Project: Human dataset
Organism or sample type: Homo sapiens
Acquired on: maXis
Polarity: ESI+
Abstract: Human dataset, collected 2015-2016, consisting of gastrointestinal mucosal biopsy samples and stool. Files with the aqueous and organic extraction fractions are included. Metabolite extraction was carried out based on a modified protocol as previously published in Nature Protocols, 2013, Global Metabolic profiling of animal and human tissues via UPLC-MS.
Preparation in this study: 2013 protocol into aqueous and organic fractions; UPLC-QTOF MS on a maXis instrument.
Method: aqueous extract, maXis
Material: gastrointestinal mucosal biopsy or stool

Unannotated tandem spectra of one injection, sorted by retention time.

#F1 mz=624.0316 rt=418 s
{"mzs": [393.9689,455.9863,475.9937,477.9881,540.0046,558.0148,622.0289,624.0314],
 "intensities": [3,3,2,5,12,4,100,2]}

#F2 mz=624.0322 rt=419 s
{"mzs": [393.9703,413.9757,415.9713,455.9856,475.9922,477.9879,540.0049,558.0157,622.0288],
 "intensities": [3,2,3,2,3,6,11,4,100]}

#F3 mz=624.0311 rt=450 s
{"mzs": [393.9687,455.9860,475.9925,477.9880,540.0050,558.0140,622.0289,624.0307],
 "intensities": [3,2,3,5,11,4,100,2]}

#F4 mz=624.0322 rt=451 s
{"mzs": [393.9694,413.9759,415.9708,455.9866,475.9921,477.9872,540.0038,558.0142,622.0288,624.0327],
 "intensities": [3,3,3,3,4,5,13,4,100,3]}

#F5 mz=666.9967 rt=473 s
{"mzs": [102.0583,245.9886,255.9007,323.9842,342.9078,371.9627,397.9211,399.2466,408.2973,415.9766,477.9951,539.9950,540.0858,541.0028,621.0230,622.0272,623.0298,624.0120],
 "intensities": [11,9,7,7,9,8,8,7,9,8,18,13,8,7,10,100,18,8]}

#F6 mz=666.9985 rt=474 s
{"mzs": [112.0826,133.0831,155.0356,257.1295,273.1329,288.9330,295.9065,379.8400,414.2027,450.8169,471.7603,512.9332,539.9901,549.0214,557.6670,622.0269,623.0298,624.0831],
 "intensities": [7,7,9,6,6,7,6,7,7,6,6,7,15,7,6,100,16,6]}

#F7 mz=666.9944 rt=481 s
{"mzs": [136.0716,231.0975,303.0871,337.2115,383.1404,388.9005,415.0770,444.7472,445.1833,452.8283,457.9962,477.9940,540.1753,541.0118,590.5409,621.8753,622.0251,623.0261],
 "intensities": [6,6,7,7,6,6,6,6,6,8,7,12,7,12,7,7,100,14]}

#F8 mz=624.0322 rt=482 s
{"mzs": [393.9705,413.9761,415.9711,455.9863,475.9917,477.9869,540.0047,558.0157,622.0286,624.0308],
 "intensities": [3,2,2,3,3,6,12,4,100,3]}

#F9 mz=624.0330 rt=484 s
{"mzs": [331.9532,393.9694,413.9747,415.9708,455.9864,475.9915,477.9873,540.0052,558.0155,622.0292],
 "intensities": [2,3,2,2,2,2,5,11,4,100]}

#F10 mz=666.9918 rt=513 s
{"mzs": [135.0810,175.0910,187.1006,188.0426,353.9533,384.8383,393.9742,394.1670,409.1814,414.7450,456.0399,540.0004,569.0797,594.1983,622.0264,622.1110,623.0272,647.3065],
 "intensities": [10,11,10,12,12,10,10,11,11,12,12,17,11,11,100,19,36,12]}

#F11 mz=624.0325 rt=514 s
{"mzs": [393.9691,413.9769,455.9855,475.9927,477.9878,540.0055,558.0162,622.0285],
 "intensities": [3,2,2,3,5,11,3,100]}

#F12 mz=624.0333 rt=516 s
{"mzs": [393.9697,413.9770,455.9868,475.9911,477.9878,540.0050,558.0145,622.0287,624.0317],
 "intensities": [3,2,3,3,5,13,5,100,2]}

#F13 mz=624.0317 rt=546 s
{"mzs": [331.9532,393.9690,413.9760,455.9864,475.9920,477.9877,540.0050,558.0161,622.0286,624.0320],
 "intensities": [2,4,2,3,4,6,14,5,100,2]}

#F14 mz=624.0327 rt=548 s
{"mzs": [393.9684,455.9857,475.9930,477.9879,540.0043,541.0070,558.0150,622.0291,624.0327],
 "intensities": [3,2,3,6,12,2,5,100,2]}

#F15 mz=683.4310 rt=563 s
{"mzs": [207.0893,258.0327,284.1185,292.2438,301.1388,310.8746,332.2188,339.2811,368.2385,370.1597,384.9869,391.8701,402.2712,459.7112,460.8882,519.0882,622.0206,683.4309],
 "intensities": [9,10,9,9,11,9,12,9,9,9,9,11,10,9,11,9,13,100]}

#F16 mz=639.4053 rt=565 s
{"mzs": [105.0704,133.0833,155.0952,161.0176,180.2211,199.0900,213.0209,227.9208,308.3528,327.1997,335.1257,425.1611,520.0034,523.7633,596.6581,602.0231,605.2587,639.4044],
 "intensities": [11,10,11,10,12,11,11,11,10,11,13,10,11,10,13,23,10,100]}

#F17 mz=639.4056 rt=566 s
{"mzs": [121.0277,184.0706,243.0142,261.0405,268.0000,279.0537,287.1553,301.1439,325.2091,358.0377,360.2075,363.1121,440.7030,481.4288,553.1700,598.2952,602.0173,639.4061],
 "intensities": [13,12,14,12,11,14,13,15,11,11,13,17,12,14,13,11,19,100]}

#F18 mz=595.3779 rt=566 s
{"mzs": [121.0693,213.9444,215.1469,239.0579,253.8824,279.0458,297.0626,301.1380,317.1179,317.2125,318.2177,319.1651,319.2192,355.1212,424.7757,427.8497,493.6873,595.3785],
 "intensities": [12,12,13,14,14,21,23,20,26,12,11,12,18,13,15,12,12,100]}

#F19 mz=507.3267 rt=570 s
{"mzs": [137.0798,142.0581,156.9947,167.0612,230.9587,291.0590,292.0466,292.9441,331.8456,341.9222,342.1023,354.3089,369.0321,377.0406,401.4741,429.1088,487.0584,507.3310],
 "intensities": [11,12,13,11,11,11,11,14,11,12,11,12,12,14,11,11,11,100]}

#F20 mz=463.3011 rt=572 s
{"mzs": [116.9838,156.0721,166.0095,199.0226,199.0927,215.1236,248.0945,279.0502,289.1799,309.9080,311.8672,340.2226,357.0869,359.1068,361.2004,362.0547,390.2897,463.3026],
 "intensities": [9,10,9,16,23,9,10,11,10,11,10,9,10,9,12,10,9,100]}

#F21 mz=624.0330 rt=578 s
{"mzs": [393.9692,413.9747,415.9711,455.9860,475.9921,477.9886,540.0048,558.0150,622.0292,624.0322],
 "intensities": [3,2,2,3,3,5,13,3,100,2]}

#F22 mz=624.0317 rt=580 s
{"mzs": [393.9684,455.9856,475.9922,477.9884,540.0047,558.0137,622.0289],
 "intensities": [3,3,3,5,11,4,100]}

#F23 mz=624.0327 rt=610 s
{"mzs": [393.9697,413.9753,415.9711,455.9861,475.9928,477.9881,540.0047,558.0157,622.0289,624.0316],
 "intensities": [4,3,2,3,3,6,14,4,100,3]}

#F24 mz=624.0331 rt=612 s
{"mzs": [331.9524,351.9592,393.9700,413.9748,415.9724,455.9862,475.9932,477.9892,540.0058,558.0166,622.0290,624.0337],
 "intensities": [2,2,4,3,2,3,4,6,14,5,100,2]}

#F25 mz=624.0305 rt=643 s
{"mzs": [393.9690,455.9868,475.9932,477.9878,540.0043,558.0151,622.0286,624.0320],
 "intensities": [3,2,3,5,12,4,100,2]}

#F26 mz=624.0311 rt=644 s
{"mzs": [393.9709,413.9755,455.9864,475.9924,477.9875,540.0047,558.0141,622.0289,624.0310],
 "intensities": [2,2,3,3,5,11,4,100,2]}

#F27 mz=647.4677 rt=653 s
{"mzs": [79.9689,152.0114,181.0172,188.0346,253.0905,316.8859,336.2853,350.1717,376.7744,388.4110,409.0934,418.2097,458.8123,471.8298,514.2716,530.2384,575.0087,647.4672],
 "intensities": [10,9,11,11,9,11,9,10,12,10,9,10,10,10,10,12,10,100]}

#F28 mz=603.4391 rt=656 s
{"mzs": [152.0555,218.8686,225.0520,297.1781,300.9904,305.2436,310.1670,325.2382,327.2217,336.9819,373.7132,385.7673,434.0809,471.2946,503.6838,521.2914,569.0944,603.4399],
 "intensities": [8,10,8,8,8,7,8,9,9,7,9,8,8,8,8,7,10,100]}

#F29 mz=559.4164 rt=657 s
{"mzs": [136.0624,198.9105,280.7811,289.8057,320.2991,328.3786,335.8954,337.7815,378.1802,385.3341,398.8935,402.0719,415.1624,416.9546,462.9687,491.6668,508.7107,559.4164],
 "intensities": [9,10,11,9,11,9,12,9,9,10,12,10,9,9,9,9,9,100]}

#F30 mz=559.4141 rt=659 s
{"mzs": [156.9898,158.9660,158.9961,168.0365,172.1115,174.9867,213.0499,230.9104,256.8080,256.9322,263.0313,307.2647,313.8995,321.2306,353.9275,402.1556,415.7135,559.4162],
 "intensities": [10,10,9,9,10,10,11,9,9,16,9,10,9,9,11,9,10,100]}

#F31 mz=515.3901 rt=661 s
{"mzs": [104.1088,179.1127,202.8943,218.2251,258.1412,305.9664,309.8135,319.1865,320.1674,328.7857,356.2197,374.7861,417.7301,420.9254,423.9691,493.1841,512.1416,515.3889],
 "intensities": [9,10,9,9,11,10,11,9,10,9,12,10,10,16,10,9,10,100]}

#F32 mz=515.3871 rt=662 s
{"mzs": [133.1658,136.9194,197.0701,203.1152,213.9939,229.0024,279.0633,281.1510,285.2856,319.1830,343.2173,348.8005,351.1581,371.0589,400.9566,403.7516,447.8047,515.3904],
 "intensities": [9,8,11,14,10,8,10,12,11,10,8,10,9,11,10,9,9,100]}

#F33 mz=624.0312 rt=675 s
{"mzs": [393.9692,455.9849,475.9920,477.9879,540.0047,558.0142,622.0286,624.0308],
 "intensities": [3,3,3,4,12,3,100,2]}

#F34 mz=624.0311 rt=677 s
{"mzs": [393.9690,415.9699,455.9863,475.9925,477.9878,540.0049,558.0145,622.0284,624.0307],
 "intensities": [3,2,2,3,5,12,3,100,2]}

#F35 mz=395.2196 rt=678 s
{"mzs": [130.9986,152.9963,156.9780,158.9951,170.9944,173.0106,174.9901,176.9840,184.9845,185.0087,189.0048,191.0026,195.0659,199.0014,199.0251,209.0811,313.1656,331.1772],
 "intensities": [39,47,54,72,83,47,85,52,85,50,100,31,34,37,45,35,62,48]}

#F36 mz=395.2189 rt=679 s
{"mzs": [131.0002,143.0006,153.0209,155.0350,156.9790,158.9957,170.9934,172.9900,173.0102,174.9892,177.0033,181.0515,184.9845,185.0086,189.0053,190.9973,199.0232,313.1652],
 "intensities": [24,24,23,26,26,29,67,28,42,100,32,24,47,29,51,25,28,45]}

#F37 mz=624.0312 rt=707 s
{"mzs": [393.9691,413.9769,415.9694,455.9874,475.9934,477.9878,540.0054,558.0148,622.0291,624.0313],
 "intensities": [3,2,2,2,3,5,11,4,100,3]}

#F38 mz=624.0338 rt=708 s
{"mzs": [393.9695,413.9758,415.9708,455.9868,475.9917,477.9869,540.0048,558.0156,622.0289,624.0322],
 "intensities": [4,2,2,3,4,5,13,4,100,2]}

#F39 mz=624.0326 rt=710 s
{"mzs": [351.9581,393.9703,413.9763,455.9871,475.9919,477.9876,540.0044,558.0151,622.0289,624.0319],
 "intensities": [2,4,2,3,3,5,14,5,100,2]}

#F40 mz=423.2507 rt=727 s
{"mzs": [116.9735,130.9990,158.9951,167.0353,170.9935,173.0086,174.9900,176.9846,181.0517,184.9847,185.0098,187.0251,189.0046,191.0005,195.0666,199.0009,199.0250,359.2075],
 "intensities": [39,42,98,42,63,77,100,47,46,69,54,46,92,42,47,46,71,45]}

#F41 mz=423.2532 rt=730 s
{"mzs": [131.0009,142.9998,158.9954,167.0369,170.9967,173.0109,174.9921,176.9855,181.0526,184.9848,185.0100,189.0063,191.0023,191.0194,199.0022,199.0276,341.2003,359.2131],
 "intensities": [36,27,37,28,80,58,51,33,34,59,49,100,29,30,46,33,27,39]}

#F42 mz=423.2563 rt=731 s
{"mzs": [131.0002,156.9801,158.9970,167.0379,170.9964,173.0109,174.9912,176.9860,177.0051,184.9874,185.0114,189.0057,195.0678,199.0290,201.0212,213.0399,341.2008,359.2099],
 "intensities": [35,40,100,35,76,74,88,60,31,89,62,66,35,37,33,43,58,51]}

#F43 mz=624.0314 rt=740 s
{"mzs": [331.9532,393.9687,413.9752,415.9710,455.9851,475.9910,477.9872,540.0043,541.0071,558.0150,622.0283,624.0321],
 "intensities": [2,3,2,2,3,3,6,14,2,5,100,3]}

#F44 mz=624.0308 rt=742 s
{"mzs": [331.9515,393.9688,413.9758,415.9707,455.9857,475.9911,477.9860,540.0052,558.0134,622.0283,624.0328],
 "intensities": [3,5,3,3,3,4,6,15,5,100,3]}

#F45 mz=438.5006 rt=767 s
{"mzs": [118.9636,149.0021,149.0203,162.9086,181.1054,214.2509,234.0716,242.2804,242.9182,272.3223,315.1544,319.6626,332.1825,339.2114,349.1792,349.3055,367.1978,438.4984],
 "intensities": [7,7,15,7,6,6,6,11,7,7,6,7,7,6,6,7,6,100]}

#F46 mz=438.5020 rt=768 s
{"mzs": [66.9520,130.0127,133.9771,152.9912,157.0450,159.0316,167.0283,168.0394,168.9554,169.0355,170.9938,174.9890,177.0063,240.8661,315.1569,379.9110,419.4515,438.5030],
 "intensities": [7,8,9,12,7,9,8,7,7,7,8,15,9,7,11,7,7,100]}

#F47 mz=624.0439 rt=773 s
{"mzs": [393.9777,413.9837,455.9947,476.0026,477.9972,540.0157,541.0162,558.0250,622.0403,624.0416],
 "intensities": [3,3,4,3,6,13,2,5,100,2]}

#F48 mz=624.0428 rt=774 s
{"mzs": [331.9597,393.9767,413.9812,415.9788,455.9928,476.0008,477.9967,540.0148,541.0173,558.0231,622.0392,624.0432],
 "intensities": [2,3,2,2,3,4,5,13,2,6,100,2]}

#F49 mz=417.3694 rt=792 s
{"mzs": [108.0415,116.0505,119.0591,122.1084,149.0228,150.0328,173.1219,183.9225,194.9913,218.1254,231.9751,245.1202,265.7821,284.8965,298.8804,317.1516,346.3105,417.3712],
 "intensities": [8,15,9,10,100,10,8,9,8,10,10,9,10,11,9,8,9,25]}

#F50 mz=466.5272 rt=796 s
{"mzs": [141.9574,149.0208,155.0097,165.0082,177.0077,195.9287,198.1889,212.9204,270.3194,281.8989,284.8032,287.1731,309.8213,341.1589,357.1955,403.8040,421.2521,466.5293],
 "intensities": [10,16,9,11,10,10,11,10,12,14,10,11,9,10,10,10,16,100]}

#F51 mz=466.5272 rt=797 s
{"mzs": [108.1019,141.9946,153.0314,161.0028,162.9025,173.0177,181.0467,185.0083,188.0674,189.0029,190.9048,204.9949,218.0283,222.9544,230.9404,298.3423,423.2064,466.5273],
 "intensities": [16,18,12,15,27,17,16,13,13,18,15,14,14,12,19,20,15,100]}

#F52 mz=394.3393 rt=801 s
{"mzs": [64.0328,94.0705,111.8579,115.9642,124.8295,128.0368,130.9934,134.0930,135.0948,155.0109,158.9884,167.0405,184.9824,315.1527,322.2462,323.2532,324.2586,394.3390],
 "intensities": [1,1,1,1,1,1,1,18,4,1,1,1,1,1,4,7,1,100]}

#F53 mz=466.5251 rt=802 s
{"mzs": [58.0735,133.1292,161.0149,162.8995,175.0074,177.0008,184.9803,190.0045,191.0471,195.9327,209.0843,221.0760,230.0405,257.0968,283.0994,321.7254,442.8265,466.5234],
 "intensities": [9,10,10,10,10,11,10,9,13,9,9,8,10,9,8,9,10,100]}

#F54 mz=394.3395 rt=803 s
{"mzs": [134.0939,135.0969,322.2469,323.2537,324.2575,394.3394],
 "intensities": [14,2,3,3,1,100]}

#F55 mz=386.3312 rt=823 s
{"mzs": [96.9039,116.9469,125.0912,167.1348,182.0819,220.8623,254.2446,255.2377,285.1251,287.1358,289.2110,321.3084,341.2280,356.2046,356.2759,371.3075,384.3120,386.3339],
 "intensities": [5,5,5,5,6,5,7,5,6,5,6,6,5,6,5,8,6,100]}

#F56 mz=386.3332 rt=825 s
{"mzs": [107.0846,125.1289,149.1353,184.8809,219.2640,230.8510,242.1483,259.8053,261.2491,284.8095,304.3139,314.1673,314.8265,338.3296,370.3073,383.4394,384.3079,386.3315],
 "intensities": [13,8,9,8,9,10,8,12,12,8,11,9,8,16,19,12,8,100]}

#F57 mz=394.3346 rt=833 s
{"mzs": [107.0823,134.0918,142.9968,149.0216,150.0242,151.0094,158.9613,173.0551,185.0572,191.0045,206.1131,210.1245,259.1162,323.1042,323.2468,341.3298,392.3918,394.3353],
 "intensities": [6,16,7,6,7,7,8,8,8,6,6,7,8,6,12,7,8,100]}

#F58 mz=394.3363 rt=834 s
{"mzs": [90.9744,123.0361,125.1196,134.0263,134.0910,156.9734,169.0257,176.9795,182.9997,185.1274,187.0309,189.0015,215.0949,226.9498,258.1379,322.2934,323.3076,394.3361],
 "intensities": [8,7,9,9,27,8,8,12,8,8,11,10,9,8,9,8,8,100]}

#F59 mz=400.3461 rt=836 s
{"mzs": [98.9551,117.9528,133.9715,143.9992,161.0967,173.0287,188.0706,210.9606,249.1412,259.1895,284.2462,306.9746,327.8264,355.9405,373.9496,384.3141,398.2180,400.3456],
 "intensities": [12,12,8,7,7,8,7,8,9,9,12,8,10,7,11,10,8,100]}

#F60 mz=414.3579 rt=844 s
{"mzs": [116.0472,172.1084,192.1786,207.0891,231.9819,240.9574,246.1756,284.1607,287.9360,292.3477,302.1277,313.2043,341.1596,382.8884,396.2862,399.3371,412.3467,414.3600],
 "intensities": [6,6,6,4,5,4,5,5,5,5,6,10,5,6,5,12,5,100]}

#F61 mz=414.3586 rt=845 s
{"mzs": [139.1454,172.1077,181.0036,190.8962,191.9881,192.1230,231.2267,231.9587,236.1461,237.0175,244.1578,274.0915,291.2198,292.0582,328.2462,371.2337,412.3370,414.3584],
 "intensities": [13,22,10,10,10,9,10,12,9,12,9,10,10,9,9,10,10,100]}

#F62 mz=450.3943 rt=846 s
{"mzs": [136.0652,137.1246,138.8970,158.9618,177.0277,190.8989,197.1004,273.0493,276.8859,286.8065,306.0927,318.3109,376.7475,390.9379,410.4248,433.2770,433.3464,450.3944],
 "intensities": [12,9,10,10,13,10,10,13,11,10,10,14,10,10,10,9,9,100]}

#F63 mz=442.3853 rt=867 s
{"mzs": [143.0688,158.9585,185.8807,218.0645,233.1760,237.0957,258.1670,267.1610,295.1252,308.1461,311.2068,327.2155,341.9944,345.1817,374.1917,439.4863,440.4880,442.3862],
 "intensities": [9,14,11,8,8,8,9,9,8,9,8,8,11,9,8,10,10,100]}

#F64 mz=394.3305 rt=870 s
{"mzs": [117.9638,118.0977,125.9776,134.0933,141.0217,144.9888,146.0174,158.9572,184.9735,185.0006,187.0175,187.0474,191.0183,209.1056,233.0662,285.1367,323.1032,394.3312],
 "intensities": [10,13,10,30,10,9,9,25,9,9,11,9,9,10,9,9,10,100]}

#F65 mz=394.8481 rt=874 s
{"mzs": [131.0041,134.0945,136.0989,146.9074,158.9573,158.9848,161.1148,173.0043,195.0557,201.0063,206.1155,226.9436,242.1906,289.2464,303.2160,338.3933,376.0154,393.1874],
 "intensities": [53,61,68,41,100,52,52,43,54,46,62,42,42,41,43,58,46,66]}

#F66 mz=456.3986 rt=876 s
{"mzs": [93.0646,102.0683,116.0436,156.9884,158.9549,170.1024,190.0082,202.1111,216.9115,258.1690,321.2259,323.0989,340.3078,353.1768,372.2048,380.7552,384.3085,456.3984],
 "intensities": [7,6,6,6,7,6,6,8,6,6,11,6,7,7,7,8,6,100]}

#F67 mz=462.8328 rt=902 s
{"mzs": [158.8519,158.9556,159.9586,180.9725,184.9733,201.0332,209.1082,250.0107,268.9826,294.9364,295.0820,303.1306,351.1330,371.2304,389.1520,397.2992,443.2473,461.2444],
 "intensities": [17,100,12,11,12,14,17,14,13,12,16,15,12,17,13,12,12,15]}

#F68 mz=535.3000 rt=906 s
{"mzs": [150.1341,162.0068,163.9964,176.0254,180.1101,181.7893,197.9537,213.0563,273.1260,299.1747,316.1913,334.7906,352.7967,354.9609,469.3239,533.3154,533.3783,535.2983],
 "intensities": [12,11,13,11,14,14,11,12,18,12,13,16,12,12,14,22,12,100]}

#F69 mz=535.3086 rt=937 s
{"mzs": [132.0957,134.9992,158.9590,171.0475,184.8815,201.0644,228.0202,233.0785,252.0584,285.8025,301.2017,307.0132,316.1284,341.8183,377.2243,435.7697,445.2726,535.3073],
 "intensities": [11,13,26,10,11,18,10,11,13,17,10,11,12,11,11,11,10,100]}

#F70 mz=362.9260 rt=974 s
{"mzs": [90.9773,116.0569,156.9923,158.9633,169.0480,182.8914,187.1444,213.1196,219.1040,226.9504,227.2191,237.1171,263.0862,263.1237,268.0585,297.1028,361.1411,361.1851],
 "intensities": [14,7,7,100,8,7,8,8,7,34,7,12,8,9,13,8,10,8]}

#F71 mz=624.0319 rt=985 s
{"mzs": [331.9525,393.9702,415.9716,455.9866,475.9909,477.9875,540.0049,558.0158,622.0289,624.0318],
 "intensities": [2,3,2,3,4,5,11,4,100,3]}

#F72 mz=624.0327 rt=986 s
{"mzs": [393.9686,415.9705,455.9854,475.9919,477.9878,540.0040,558.0146,622.0287,624.0318],
 "intensities": [2,2,3,3,5,12,4,100,2]}

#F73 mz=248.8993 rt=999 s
{"mzs": [97.0173,108.0453,113.9637,115.9588,124.0884,127.0128,128.8966,133.9706,148.0838,167.8634,168.1264,185.9239,186.9046,190.1004,192.9082,200.8621,217.8547,246.7806],
 "intensities": [11,11,18,100,28,11,16,13,16,11,12,14,11,11,13,11,11,11]}

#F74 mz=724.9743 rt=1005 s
{"mzs": [164.9223,339.8147,452.7466,453.9232,543.6307,582.0159,599.9171,601.1072,637.7118,663.9480,681.9543,683.9551,701.9612,702.9672,703.9564,711.9524,712.9506,713.9536],
 "intensities": [15,16,16,16,15,28,22,17,17,19,25,32,100,38,67,27,16,16]}
